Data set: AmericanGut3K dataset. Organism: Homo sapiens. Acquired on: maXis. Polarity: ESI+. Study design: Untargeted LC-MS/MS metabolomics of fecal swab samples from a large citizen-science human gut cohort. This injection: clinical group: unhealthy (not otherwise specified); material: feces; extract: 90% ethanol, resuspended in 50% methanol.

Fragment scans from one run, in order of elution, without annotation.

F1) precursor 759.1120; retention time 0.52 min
744.0564   421, 739.9738   1149, 721.7795   479, 715.3120   517, 715.0159   613, 660.2161   632, 623.0339   2664, 622.0300   10000, 621.9387   479, 621.5169   517, 609.9611   709, 604.9360   460, 584.5391   460, 539.9991   1188, 539.9477   536, 529.9583   421, 473.9560   441, 424.4283   575, 383.7760   613, 350.9497   479, 334.9514   536, 332.9302   441, 330.0215   747, 187.9476   632, 138.0938   3679, 138.0691   517, 121.0665   2683, 115.0768   804

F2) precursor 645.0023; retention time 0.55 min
619.8667   3863, 586.9955   8640, 526.0352   4091, 491.9160   4774, 471.4626   10000, 337.9449   4091, 260.0406   5680, 130.0558   5909, 85.0281   6366

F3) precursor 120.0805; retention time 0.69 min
120.0789   10000, 103.0519   1714, 102.0133   417, 93.0699   593

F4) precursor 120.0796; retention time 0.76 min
120.0802   10000, 118.0538   600, 103.0546   1675, 91.0524   575, 78.9847   700

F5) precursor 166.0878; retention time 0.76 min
166.0853   5562, 149.0592   1218, 141.9700   258, 136.9555   375, 131.0448   304, 124.0886   293, 121.0811   445, 120.1396   433, 120.0804   10000, 84.9599   621

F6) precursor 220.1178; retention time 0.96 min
220.1195   10000, 204.9463   509, 203.1115   428, 202.1109   2771, 189.0412   611, 184.0870   550, 180.9455   387, 178.1239   815, 174.1106   468, 141.0557   570, 138.0262   509, 136.9328   489, 98.0203   652, 91.0578   652, 90.0538   1670, 85.0619   611

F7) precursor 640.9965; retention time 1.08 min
640.9922   6665, 602.8065   4167, 602.0290   10000, 581.3234   6460, 564.7723   4792, 549.4905   7915, 547.0316   4167, 518.0006   4375, 511.1270   3333, 499.3363   4583, 498.5839   6040, 429.9218   4792, 401.0004   7500, 383.8215   4167, 378.9650   5000, 363.4360   4583, 362.8840   6040, 306.8472   4583, 285.9534   3542

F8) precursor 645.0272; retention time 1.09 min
641.5078   4409, 640.0261   3392, 631.0582   4240, 593.8596   3901, 585.6938   4576, 543.0108   3223, 520.8586   3223, 513.2116   3562, 501.2725   4746, 408.9365   4576, 401.0758   3223, 381.0786   4070, 368.8934   10000, 342.9841   4576

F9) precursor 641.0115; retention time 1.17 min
641.0148   9111, 623.0444   3777, 622.0068   4443, 619.8148   8887, 613.7424   6001, 584.0166   4666, 565.1300   4443, 558.0316   3555, 556.9966   8667, 553.7884   8667, 548.8365   4666, 541.4432   6221, 540.8992   4666, 523.8491   10000, 505.5095   6445, 498.0081   5776, 494.4182   7109, 489.9480   3999, 421.1717   4666, 374.9662   6001, 352.8756   6890, 321.0441   5776, 296.9403   3999, 277.0953   6665, 247.9329   6665, 222.9899   7778, 180.9316   5112

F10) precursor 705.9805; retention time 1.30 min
705.9794   4722, 704.0386   475, 703.2570   503, 695.7211   447, 682.0679   475, 669.6942   754, 645.0137   1620, 644.3984   475, 644.0103   10000, 602.0217   1732, 597.1421   447, 583.0189   447, 562.5092   838, 543.7356   559, 518.3348   866, 489.7675   698, 455.9884   670, 452.0063   1006, 397.0226   503, 384.6724   559, 362.8065   670, 355.9488   810, 352.8088   726, 281.9339   503

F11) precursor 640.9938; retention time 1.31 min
640.9887   10000, 603.0480   2788, 602.0200   8359, 582.0078   7212, 579.3636   2622, 549.0073   2622, 548.8130   4426, 538.3049   4263, 528.0086   3279, 515.3152   3606, 298.8861   5576

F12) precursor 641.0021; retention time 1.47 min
641.0011   10000, 634.9694   3999, 602.0109   7998, 593.0777   5498, 582.0078   3999, 579.1385   4500, 579.0231   5498, 543.3072   7251, 509.2295   6250, 460.1987   5249, 446.4922   5498, 439.8168   5498, 343.9788   4250, 311.9368   7251, 309.9514   4751, 307.9928   4500, 290.9422   6748, 271.1039   5249, 246.9234   6250, 144.0348   7749, 142.9373   6001

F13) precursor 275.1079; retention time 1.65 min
275.1103   10000, 259.1230   1058, 242.9231   900, 231.1161   529, 231.0869   1243, 223.0379   714, 221.0716   635, 184.9881   555, 179.0210   476, 139.0995   582, 137.0953   688, 116.9655   529, 98.9778   635

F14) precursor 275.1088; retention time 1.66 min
275.1110   10000, 263.9027   585, 259.1148   634, 249.9064   464, 246.9881   536, 237.8993   975, 234.8839   634, 234.8657   536, 231.0795   439, 230.9725   1171, 220.9727   488, 200.9165   415, 168.0840   756, 129.0555   659, 107.9590   561

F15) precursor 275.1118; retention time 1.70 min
275.1103   10000, 268.8741   638, 259.1170   532, 253.1561   771, 251.9956   452, 250.9425   931, 246.9845   692, 242.1464   905, 234.9972   905, 234.9565   585, 233.9739   585, 228.9611   558, 207.9836   532, 184.8769   958, 166.9805   638, 157.8286   665, 129.9474   532

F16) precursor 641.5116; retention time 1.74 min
604.9444   3539, 602.0214   10000, 599.9651   2768, 583.4696   3230, 576.4525   4770, 541.9949   2615, 539.0124   3230, 510.7449   4306, 478.7718   3691, 407.8507   2923, 372.9431   2461, 351.9618   2923, 342.2406   3539, 322.2352   4306, 314.9068   4155, 303.3520   5845, 288.9337   4461, 271.9282   2768, 229.9158   4000, 212.9060   4000

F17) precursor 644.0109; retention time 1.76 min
644.0102   10000, 641.0039   1505, 637.9896   388, 607.3918   372, 605.8478   388, 602.0170   760, 598.7948   259, 581.9664   421, 566.1696   291, 549.6696   486, 523.0966   259, 496.0334   275, 495.1241   469, 474.1431   307, 460.9764   259, 457.9923   323, 444.6862   307, 435.9739   275, 403.0721   275, 384.4583   291, 366.9926   307, 309.9578   631, 292.0468   388, 266.9420   356, 226.9099   388

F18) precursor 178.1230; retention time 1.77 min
178.1207   10000, 140.9261   538, 128.9497   459, 120.0536   475, 119.0486   1440, 116.9897   380, 109.9651   301, 91.9332   285, 91.0530   1598

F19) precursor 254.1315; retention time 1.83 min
243.9456   779, 239.1460   4360, 235.1171   592, 234.9554   903, 210.9429   592, 209.1248   623, 208.9158   717, 207.1216   4890, 195.1223   1309, 177.1158   966, 170.9122   498, 163.1455   934, 134.0890   779, 133.0860   4890, 131.0682   3271, 121.0846   1059, 104.0420   717, 103.0375   10000, 90.0612   1028, 89.0612   5762, 87.0485   717

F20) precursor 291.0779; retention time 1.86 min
291.0774   10000, 289.0909   5210, 270.1025   788, 265.0769   606, 259.0583   637, 249.1824   667, 249.0450   485, 246.9189   848, 237.0453   757, 227.2013   909, 218.8958   545, 214.9333   1212, 214.1178   788, 207.0501   879, 203.0619   728, 196.0532   757, 195.0584   606, 180.0422   485, 169.0418   576, 133.0160   576

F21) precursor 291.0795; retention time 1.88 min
291.0768   10000, 289.0904   7251, 283.9113   1125, 278.9018   781, 274.1362   500, 265.0961   531, 251.0653   500, 247.0835   1282, 246.8545   844, 244.0649   906, 231.0848   594, 230.1279   750, 225.8925   656, 221.0674   750, 214.9243   719, 210.9523   719, 209.0506   656, 207.0547   687, 195.0559   3313, 190.0017   875, 183.9826   719, 181.0403   844, 156.9723   687, 151.1961   1063, 143.9870   844, 115.0089   625, 90.9926   812

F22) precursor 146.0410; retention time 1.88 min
146.0435   9399, 135.0502   3252, 134.0275   4338, 133.0308   8794, 126.0454   10000, 122.8543   3735, 118.9997   2410, 117.0369   2651, 104.0312   3374, 98.9833   3613, 91.0180   3855, 84.0434   3252

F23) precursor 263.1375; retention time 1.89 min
263.1353   3488, 261.1314   10000, 258.9142   127, 247.0616   149, 244.1297   149, 240.1508   179, 238.8639   149, 231.9410   284, 204.8970   157, 193.9869   187, 184.8247   202, 112.9716   254

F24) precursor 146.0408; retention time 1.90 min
146.0420   9126, 135.0432   1442, 133.0321   1528, 128.9467   1398, 127.0725   1354, 126.9598   873, 126.0418   10000, 122.0317   1135, 113.0370   2227

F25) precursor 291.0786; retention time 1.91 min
291.0825   8398, 289.1676   674, 289.0910   10000, 268.0522   927, 268.0177   562, 265.1024   731, 252.9948   1068, 250.9347   478, 247.9851   899, 231.0839   590, 228.1983   618, 221.0702   562, 219.0323   478, 215.1518   534, 208.0589   703, 208.0056   703, 205.0195   674, 195.0524   674, 192.0093   703, 189.0409   478, 177.0475   871, 159.0263   899, 134.0203   955, 133.0214   478, 129.0549   927

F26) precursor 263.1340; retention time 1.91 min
263.1347   2558, 261.1308   10000, 260.9590   325, 257.0322   220, 240.0334   237, 240.0088   369, 195.0481   361, 194.9668   149, 193.0755   149, 174.9911   185, 153.8424   176

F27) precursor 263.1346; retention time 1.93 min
261.1323   10000, 261.0918   716, 257.0301   672, 256.9319   805, 240.0151   582, 187.0738   649, 177.0794   582, 173.0084   582

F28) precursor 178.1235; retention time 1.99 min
178.1241   10000, 172.9523   560, 149.0124   662, 145.0607   840, 136.9277   712, 119.0484   840, 114.9678   509, 91.0506   1247

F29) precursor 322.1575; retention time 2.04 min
320.1130   255, 306.1511   243, 305.1389   292, 304.1462   1045, 303.1433   10000, 301.2268   389, 278.9753   364, 264.0148   219, 252.0161   437, 237.0969   207, 225.0734   498, 217.8159   413, 194.9403   352, 136.0757   316, 123.1135   316, 105.0457   377

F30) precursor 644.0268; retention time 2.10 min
641.4990   2878, 641.3695   2726, 619.9701   3333, 611.6396   3787, 603.0209   2423, 602.0253   10000, 567.0311   2575, 558.4318   4543, 540.0078   4697, 473.9917   4697, 435.9810   4240, 414.8690   2878, 407.4761   2423, 381.1762   4091, 344.9589   4543, 288.9380   3030, 282.9985   2726, 276.9472   3181, 246.9202   2726, 238.8527   3333

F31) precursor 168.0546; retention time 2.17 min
168.0554   10000, 164.9892   486, 160.0542   596, 148.0580   2450, 140.9309   949, 139.9821   486, 139.0574   1346, 138.0308   751, 137.0372   662, 135.0497   883, 133.0828   397, 126.0436   1722, 125.9876   1126, 120.9815   508, 120.0064   662, 116.9663   552, 115.0065   618, 84.9583   1611

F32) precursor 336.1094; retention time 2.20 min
336.1130   10000, 334.1173   2905, 331.2176   2905, 304.0502   2741, 293.0644   1936, 291.1129   1936, 277.0944   3226, 276.8665   2097, 271.8668   3387, 265.0938   4518, 252.0854   2741, 251.0823   5482, 248.8554   2580, 247.0826   2097, 237.8819   1936, 235.0458   2177, 234.0727   3308, 223.0669   2339, 221.0721   5000, 208.0561   3226, 207.0496   5324, 204.0548   2905, 198.0077   1936, 195.0533   4114, 181.0406   3951, 177.0411   3629, 173.0080   2177, 141.1029   2016

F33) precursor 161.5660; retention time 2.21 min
148.0528   4702, 145.8088   3402, 145.0191   2000, 144.9912   2801, 142.9975   2000, 140.0547   2900, 139.9898   2301, 139.0536   5601, 135.0504   2500, 127.0430   3801, 126.0448   10000, 119.0678   3000, 119.0019   3000, 117.0134   2201, 113.0352   4000, 103.0373   2301, 84.9589   2301, 77.9354   3402

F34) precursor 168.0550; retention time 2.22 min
168.0544   10000, 163.0241   237, 162.0132   127, 155.0462   235, 149.0262   58, 148.0582   457, 147.0398   90, 146.0433   93, 145.0147   159, 144.9811   55, 144.0046   122, 140.9912   78, 140.9510   72, 139.0510   1066, 135.0491   249, 133.0306   98, 126.0430   579, 125.9840   188, 123.0590   67, 122.0402   171, 113.0354   403, 102.9710   98, 95.0480   84, 89.0585   81, 84.9603   298

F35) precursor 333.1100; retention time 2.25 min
329.0551   4385, 328.0856   3157, 310.9081   3682, 310.8633   3332, 309.9977   8417, 287.1390   3859, 275.1113   10000, 261.8749   2982, 259.0089   2806, 250.8933   6315, 246.0050   3332, 234.9672   3682, 229.0482   3859, 228.2032   2806, 216.0415   4735, 214.1202   3859, 209.1880   2806, 209.0733   2806, 145.0700   6488, 129.0969   4912

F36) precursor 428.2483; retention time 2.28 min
428.2476   10000, 418.0537   1062, 409.0343   414, 408.1725   359, 395.8871   386, 382.2469   593, 349.0656   276, 346.8881   345, 328.2083   386, 326.9344   400, 322.9684   428, 308.0327   303, 287.1111   317, 274.1057   648, 269.1297   303, 266.1805   317, 252.1435   331, 251.0816   317, 250.1041   290, 221.1415   414, 218.9749   441, 195.0260   428, 190.1057   579, 178.9283   441, 146.0828   303, 133.0839   524, 113.9796   455, 83.0629   386

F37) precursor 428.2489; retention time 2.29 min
428.2496   10000, 409.0484   410, 400.0616   410, 395.9561   334, 394.1267   289, 388.1389   380, 382.2405   1398, 376.2426   349, 333.0978   365, 325.0652   349, 313.9375   425, 307.2469   274, 288.0558   365, 286.9975   456, 273.0497   334, 269.0572   486, 263.7744   441, 250.9671   334, 237.0244   349, 235.0563   425, 223.1287   274, 218.1385   365, 215.0888   365, 214.9149   349, 188.1301   243, 183.0076   365, 171.0414   365, 149.0953   304

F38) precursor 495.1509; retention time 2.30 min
495.1491   10000, 487.0834   439, 481.2152   416, 477.8310   393, 472.1295   716, 439.4245   762, 433.0598   416, 433.0184   485, 416.1891   531, 396.0919   531, 392.9380   439, 383.2410   601, 375.2173   646, 375.1970   577, 363.9604   577, 351.0584   970, 349.1745   462, 347.9253   623, 347.1122   762, 344.0734   693, 338.0107   762, 331.1780   416, 315.2357   577, 267.1222   601, 218.9959   670, 218.0099   646, 202.9828   508

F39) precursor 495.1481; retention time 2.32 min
495.1488   10000, 493.1659   1250, 492.3176   493, 491.0561   454, 488.7050   322, 479.2380   360, 473.9583   454, 453.2030   379, 444.9828   417, 423.4594   549, 408.2213   379, 397.2026   379, 392.0186   549, 375.2003   493, 373.1701   303, 364.9992   322, 354.7757   682, 354.1595   435, 264.9667   379, 254.8228   379, 243.1212   379, 239.0851   417, 238.1959   568, 215.0670   682, 183.0794   493, 171.0671   398

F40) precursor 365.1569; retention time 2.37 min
365.1585   1926, 363.1629   10000, 306.1606   184, 305.1582   824

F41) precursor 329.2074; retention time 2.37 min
329.2093   284, 327.2010   7900, 284.1788   173, 283.1762   764, 239.1503   817, 222.1441   115, 221.1389   818, 195.1218   281, 179.1131   100, 178.1168   509, 177.1113   3608, 135.0975   123, 134.0891   993, 133.0854   10000, 131.0718   278, 107.0700   296, 91.0661   122, 90.0618   403, 89.0592   8735, 87.0440   393

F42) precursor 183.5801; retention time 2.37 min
181.0332   551, 179.9822   689, 177.9833   671, 177.0434   396, 174.0714   620, 165.0237   293, 163.1103   310, 163.0272   740, 162.0605   275, 161.0657   10000, 159.9699   792, 157.9954   499, 148.0568   517, 147.0368   757, 145.0208   1636, 143.8616   447, 143.0033   430, 141.9584   1704, 139.0532   1600, 135.0795   517, 131.9728   620, 126.0443   1084, 121.0001   447, 120.9811   327, 100.9872   293, 84.9588   482

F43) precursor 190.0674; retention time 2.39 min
190.0676   10000, 181.0432   419, 169.0548   223, 168.0545   643, 163.0289   140, 161.0652   2081, 155.0478   279, 152.0547   133, 146.0580   237, 139.0515   1787, 126.0438   719, 125.0105   272, 121.9664   168, 118.0056   321, 117.0375   230, 105.9311   210, 100.9899   230, 86.9740   300

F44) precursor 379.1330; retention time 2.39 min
379.1312   10000, 377.1413   5620, 351.9652   172, 337.2515   216, 335.1459   177, 322.1432   305, 321.1220   548, 320.1238   344, 319.1344   886, 307.0829   233, 306.1761   155, 297.1111   166, 291.1191   211, 277.0957   432, 276.0814   211, 266.1057   205, 265.0796   233, 261.1304   238, 251.0866   316, 247.0850   155, 233.0688   659, 228.9646   177, 221.0730   205, 207.0520   388, 207.0286   238, 197.0441   166, 189.0399   150, 145.0129   283

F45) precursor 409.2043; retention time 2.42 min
409.2076   10000, 407.2630   573, 407.1876   4771, 406.7789   496, 392.1949   916, 391.1954   5840, 369.1940   458, 353.2033   401, 349.8798   363, 349.0679   363, 348.9076   420, 341.2434   363, 339.2305   1317, 335.0327   363, 306.0376   324, 294.0498   420, 287.1742   401, 284.8322   496, 270.0149   477, 257.1826   840, 257.0827   382, 233.0823   897, 205.9674   649, 171.0821   592, 164.1075   305, 158.9731   420, 105.0397   439

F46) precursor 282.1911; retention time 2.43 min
282.1945   10000, 270.0880   631, 265.1673   4248, 264.0876   583, 261.0693   388, 247.2419   461, 240.0443   631, 239.0579   728, 237.1893   413, 236.9996   558, 221.0442   534, 210.8996   558, 207.1205   437, 195.0774   534, 192.0959   631, 190.7973   631, 181.0968   534, 180.0375   534, 178.1159   583, 177.1111   2766, 133.0843   3350, 129.0957   898, 89.0589   4004, 87.0393   874

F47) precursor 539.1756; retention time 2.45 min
539.1747   10000, 537.1542   638, 501.3058   326, 482.9626   338, 453.8895   378, 439.2101   365, 438.2470   703, 420.2279   677, 419.2236   2396, 389.1796   326, 341.9339   482, 322.9436   443, 316.9707   443, 316.1534   312, 315.9568   365, 299.1366   365, 287.1428   312, 261.0295   365, 196.9740   352, 195.0625   312, 175.0995   404, 165.0175   365, 157.9681   312, 144.9308   326, 144.0421   417, 140.0668   716, 129.1184   378, 89.0603   338

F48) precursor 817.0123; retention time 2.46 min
617.4931   151, 615.9973   297, 615.0072   172, 424.9993   194, 424.0090   131, 422.9977   2468, 422.0060   1351, 421.0006   9941, 420.0089   1433, 419.9684   218, 419.4962   155, 419.0034   10000, 418.4894   317, 417.9913   985, 417.5003   349, 416.9969   1536, 415.9949   208, 326.9796   186, 318.0012   178, 309.0042   246, 240.9841   285, 238.9841   815, 223.0145   254, 221.0190   975, 219.0186   206, 218.9721   125, 203.0103   127, 163.0166   388

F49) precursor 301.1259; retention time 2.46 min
301.1286   10000, 299.1977   404, 284.1590   237, 263.1325   460, 261.0833   363, 259.0225   321, 235.9836   279, 235.9406   293, 231.1343   321, 223.0671   321, 213.0956   460, 167.0106   321, 166.9449   363, 161.0947   335, 155.9706   363, 144.1005   781, 128.9886   349, 117.0663   335, 89.0594   335

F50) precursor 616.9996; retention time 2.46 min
558.0162   3940, 540.0092   8906, 477.9879   2333, 475.9969   4187, 455.9791   2581, 418.9948   3462, 418.4982   2510, 417.9934   10000, 416.9948   6890, 416.4924   2262, 415.9889   6362, 413.9735   3091, 393.9701   5581, 373.9620   3020, 349.9649   3110, 331.9546   5952, 309.9595   3057, 289.9445   2438, 287.9485   3074, 248.9135   2986, 247.9318   5210, 246.9211   2773, 245.9359   7456, 243.9407   4258, 232.9186   3640, 210.9200   2686, 182.9967   2208, 182.9708   2173

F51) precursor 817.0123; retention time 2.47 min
616.9988   179, 616.0001   218, 614.9982   150, 424.9920   154, 424.0020   216, 422.9984   1697, 422.0011   1035, 421.0004   7725, 420.0029   1302, 419.0027   10000, 418.4984   164, 417.9940   1396, 417.5029   195, 416.9942   1154, 416.4936   228, 415.9959   320, 327.9852   222, 326.9716   205, 318.0017   142, 309.0010   136, 240.9818   376, 238.9838   692, 236.9819   158, 235.9750   138, 221.0179   980, 206.9848   138, 201.0064   240, 163.0165   331
